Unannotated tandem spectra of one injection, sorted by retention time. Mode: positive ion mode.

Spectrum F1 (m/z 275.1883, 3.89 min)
159.096	100
157.079	81
173.113	75
131.062	66
133.077	62
158.087	57
145.079	57
143.063	53
119.060	53
134.955	41
177.109	37
135.057	37
171.098	35
142.054	34
199.131	31
183.099	31
105.044	31
147.095	30
111.055	30
175.090	29
129.046	27
117.046	26
197.116	26
93.042	25
144.069	24
91.025	22
174.119	21
107.059	20
184.108	19
109.075	19
156.071	18
169.080	18
152.967	17
187.093	16
95.058	16
155.065	16

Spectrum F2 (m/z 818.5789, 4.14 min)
142.064	100
453.340	97
566.426	96
340.251	74
255.156	57
567.431	38
196.115	34
114.066	33
454.342	33
227.160	32
341.253	16
143.069	11
355.065	9
256.158	8
239.081	7
568.432	6
356.060	5
359.024	5
299.047	4
415.033	4
197.117	4
228.163	4
154.962	3
136.947	3
167.035	3
225.025	3
455.340	3
285.999	3
301.051	3
281.037	3
419.001	3
569.427	3
429.079	2
635.087	2
300.053	2
562.854	2

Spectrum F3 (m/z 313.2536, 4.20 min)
313.254	100
105.042	26
154.922	22
172.933	21
243.169	14
209.187	11
139.099	7
190.945	7
174.925	7
170.935	5
134.955	5
152.929	4
76.899	4
176.926	4
159.094	3
119.061	3
254.236	3
140.947	3
149.040	2
212.145	2
163.054	2
185.084	2
188.945	2
311.227	2
149.074	2
191.947	2
133.077	2
244.175	2
106.046	2
207.170	2
156.956	2
197.117	2
209.103	2
250.953	2
144.068	2
79.025	2

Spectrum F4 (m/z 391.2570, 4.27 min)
391.255	100
135.057	62
157.081	58
191.124	56
119.060	50
159.097	47
145.078	47
171.097	46
199.094	40
105.044	39
205.141	35
213.109	35
183.099	34
173.112	34
131.062	33
133.077	30
143.062	30
209.116	29
147.095	29
169.081	29
270.184	28
269.176	28
107.058	27
93.043	27
129.045	23
161.076	21
149.074	21
201.110	20
144.070	20
199.129	19
163.091	18
161.111	18
173.076	17
197.113	16
121.039	16
121.075	16

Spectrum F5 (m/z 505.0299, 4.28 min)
215.995	100
217.992	83
219.988	17
180.016	17
182.013	10
216.997	6
145.045	5
218.997	4
468.238	3
470.240	2

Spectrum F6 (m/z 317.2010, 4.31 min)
162.953	100
180.965	72
84.931	31
198.977	17
240.972	7
102.943	4
161.074	3
173.113	3
181.967	3
105.044	3
134.956	3
152.968	3
163.958	2
119.060	2
159.096	2
93.041	2

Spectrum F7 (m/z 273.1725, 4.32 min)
137.073	100
135.058	76
157.080	74
133.078	60
175.093	57
171.098	53
109.038	47
131.061	46
122.048	45
121.077	45
119.060	42
173.112	42
105.043	38
215.127	36
159.060	33
161.076	33
159.096	33
187.094	30
143.064	30
142.054	29
107.059	29
129.046	29
91.027	29
156.072	28
147.095	28
185.077	27
109.074	27
197.116	27
173.076	27
145.078	23
169.081	22
138.081	20
158.086	19
152.924	18
147.060	17
199.096	17

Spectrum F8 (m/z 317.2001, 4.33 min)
162.953	100
180.965	76
84.930	32
198.977	16
240.973	8
133.077	4
102.944	4
163.958	3
91.026	3
105.044	3
134.955	3
173.112	3
119.060	2
147.095	2
143.062	2
145.079	2
181.968	2

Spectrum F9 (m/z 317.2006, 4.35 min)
162.953	100
180.965	74
84.931	31
198.977	21
240.974	8
134.956	5
161.076	5
119.060	5
145.079	4
177.073	4
133.077	4
109.076	3
102.945	3
173.110	3
105.045	3
183.099	2
129.045	2
147.059	2
159.097	2
163.960	2
152.968	2
121.078	2

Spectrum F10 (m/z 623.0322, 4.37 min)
623.031	100
540.004	83
477.986	30
558.016	27
393.964	20
475.990	19
455.983	17
413.971	12
415.966	11
541.006	10
331.944	9
351.951	6
289.932	6
457.979	5
353.948	4
395.961	4

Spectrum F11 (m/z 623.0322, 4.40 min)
623.033	100
540.004	90
477.986	35
558.016	29
393.965	21
475.990	21
455.982	16
413.972	13
415.967	13
541.008	11
331.943	11
289.931	7
351.952	7
457.980	6
291.926	4
353.949	4
269.924	4
333.941	4
329.950	4

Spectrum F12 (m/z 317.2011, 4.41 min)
162.953	100
180.965	66
84.931	29
198.977	19
240.972	5
102.944	4
119.060	4
105.045	3
93.041	3
133.081	3
145.078	2
159.095	2
173.076	2
183.100	2

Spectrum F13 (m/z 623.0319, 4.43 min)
623.032	100
540.004	91
477.985	34
558.016	29
455.984	20
475.990	19
393.964	17
331.945	12
415.967	11
413.970	11
541.005	9
351.951	7
289.932	7
457.978	5
395.962	4
353.947	4
269.925	4
291.927	4
290.915	4
478.985	4
391.969	4
559.017	4

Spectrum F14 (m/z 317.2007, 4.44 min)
162.953	100
180.966	77
84.931	42
198.977	16
240.975	7
119.061	6
147.058	4
107.059	4
102.943	4
105.044	4
173.110	3
145.080	3
197.114	3
171.097	3
93.043	3
109.076	3
163.954	3
157.080	3
177.070	3
161.076	2
181.969	2
133.077	2
159.094	2
156.073	2
183.098	2
131.061	2

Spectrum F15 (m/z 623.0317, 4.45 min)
623.032	100
540.004	85
477.986	33
558.016	29
393.964	20
475.990	19
455.983	15
413.971	12
415.967	12
331.944	10
541.007	9
351.951	7
289.932	6
457.979	5
353.948	4
291.926	4
290.916	4
373.957	4

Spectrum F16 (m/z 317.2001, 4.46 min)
162.953	100
180.965	67
84.931	40
198.977	19
240.975	6
102.943	5
157.081	4
134.955	3
133.078	3
161.075	3
105.043	3
183.096	2
107.058	2
163.957	2

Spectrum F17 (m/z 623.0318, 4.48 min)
623.031	100
540.004	88
477.986	32
558.014	29
475.990	21
393.965	19
455.982	18
413.971	13
415.967	11
331.944	11
541.007	10
289.932	6
351.951	6
457.981	5
353.947	4
269.925	4
478.982	4
290.917	4
373.958	4
287.937	4
125.967	4
333.939	4

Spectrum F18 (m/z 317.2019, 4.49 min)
162.953	100
180.965	86
84.931	29
198.977	19
240.972	7
105.044	4
145.080	4
161.074	3
157.079	3
173.113	3
181.970	3
102.944	3
152.971	2
134.957	2
121.077	2
119.059	2
107.058	2
133.077	2
163.955	2
147.095	2

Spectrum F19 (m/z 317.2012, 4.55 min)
162.953	100
180.965	84
84.930	31
198.977	17
240.973	7
102.943	4
161.077	4
145.079	4
163.956	3
135.057	3
105.043	3
107.059	3
152.967	3
134.955	2
157.080	2
93.042	2
119.060	2
201.110	2

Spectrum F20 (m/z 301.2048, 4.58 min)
173.113	100
131.061	67
119.061	63
145.080	60
162.952	60
105.044	45
143.063	44
107.059	39
133.078	38
161.076	38
158.088	36
180.965	32
157.080	27
84.932	25
159.095	24
91.025	23
109.040	21
171.097	21
109.075	20
144.069	20
121.076	18
129.045	17
121.039	16
149.107	16
209.115	16
164.986	16
93.042	16
160.101	15
194.090	15
201.145	15
95.023	15
282.264	13
117.046	13
155.064	12
130.052	12
132.066	11

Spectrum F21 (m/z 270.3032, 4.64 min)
270.303	100
186.204	32
187.205	4
184.187	3
102.100	2
152.923	2
170.936	1
158.090	1
74.900	1
185.195	1
135.059	1

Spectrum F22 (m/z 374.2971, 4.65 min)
216.158	100
217.162	15
374.297	13
117.045	5
91.026	5
234.170	4
131.061	2
157.080	2
143.064	2

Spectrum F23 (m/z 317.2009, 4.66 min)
162.953	100
180.965	61
84.931	29
198.977	14
255.219	8
240.973	5
88.047	4
105.044	4
107.058	3
119.059	3
133.078	3
134.955	3
159.096	3
157.081	3
256.224	2
163.956	2
145.077	2
169.080	2
137.073	2
102.942	2
93.042	2
173.111	2
95.059	2

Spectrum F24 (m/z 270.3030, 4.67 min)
270.303	100
186.203	40
102.101	6
187.207	4
84.931	2
184.189	1
152.925	1
158.087	1
170.934	1
93.044	1
188.950	1

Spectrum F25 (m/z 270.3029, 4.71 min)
270.303	100
186.204	21
158.169	13
170.933	3
156.154	3
159.169	2
152.924	2
184.189	1
187.208	1
74.901	1
102.100	1
144.073	1
98.950	1
142.982	1
137.896	1
161.109	1
165.048	1
157.079	1
173.117	1
114.102	1
159.097	1
226.238	1
228.249	1
172.922	1

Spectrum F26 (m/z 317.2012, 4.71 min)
162.953	100
180.965	84
84.931	38
198.977	25
240.973	9
105.043	8
107.058	5
131.062	5
119.061	5
147.093	4
161.077	4
177.072	4
149.075	3
102.943	3
134.956	3
175.092	3
147.059	3
157.080	3
145.077	3
152.969	3
121.078	3
159.098	3
143.062	3
133.078	3
95.058	2
163.955	2
183.101	2
161.109	2
171.094	2
109.074	2
155.062	2
146.053	2
182.091	2

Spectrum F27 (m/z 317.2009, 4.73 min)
162.953	100
180.965	64
84.930	31
198.977	16
240.972	6
133.079	5
161.077	3
105.044	3
119.060	3
107.058	3
102.943	3
143.064	3
134.955	3
81.039	2
145.078	2
121.078	2
185.113	2
91.025	2
159.096	2

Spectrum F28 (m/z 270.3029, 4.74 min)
270.303	100
186.203	40
170.935	7
152.923	7
187.206	6
145.079	3
158.170	2
137.071	2
188.949	2
161.110	2
184.184	2
134.957	2
150.957	2
170.038	2

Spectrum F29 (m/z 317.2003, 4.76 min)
162.953	100
180.965	71
84.930	34
198.977	18
119.060	6
240.974	6
145.080	5
161.076	4
147.058	4
163.956	3
121.076	3
147.095	3
131.065	3
107.059	3
93.042	3
133.077	3
159.097	3
177.071	3
137.072	2
105.045	2
143.064	2
151.052	2
102.944	2
173.077	2
157.081	2

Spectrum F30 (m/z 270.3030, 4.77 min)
270.303	100
186.203	31
184.188	10
152.925	8
187.210	7
102.100	7
188.949	7
170.939	6
136.949	5
187.047	5
186.912	5
154.925	4
171.097	4
162.954	4
226.237	4
84.932	3
159.099	3

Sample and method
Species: Cyanobacteria
MS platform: maXis
Preparation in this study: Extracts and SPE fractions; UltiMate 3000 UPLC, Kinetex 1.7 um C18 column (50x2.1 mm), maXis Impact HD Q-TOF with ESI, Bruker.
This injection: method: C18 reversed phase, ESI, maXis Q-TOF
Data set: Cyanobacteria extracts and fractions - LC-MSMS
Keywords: Cyanobacteria
Repository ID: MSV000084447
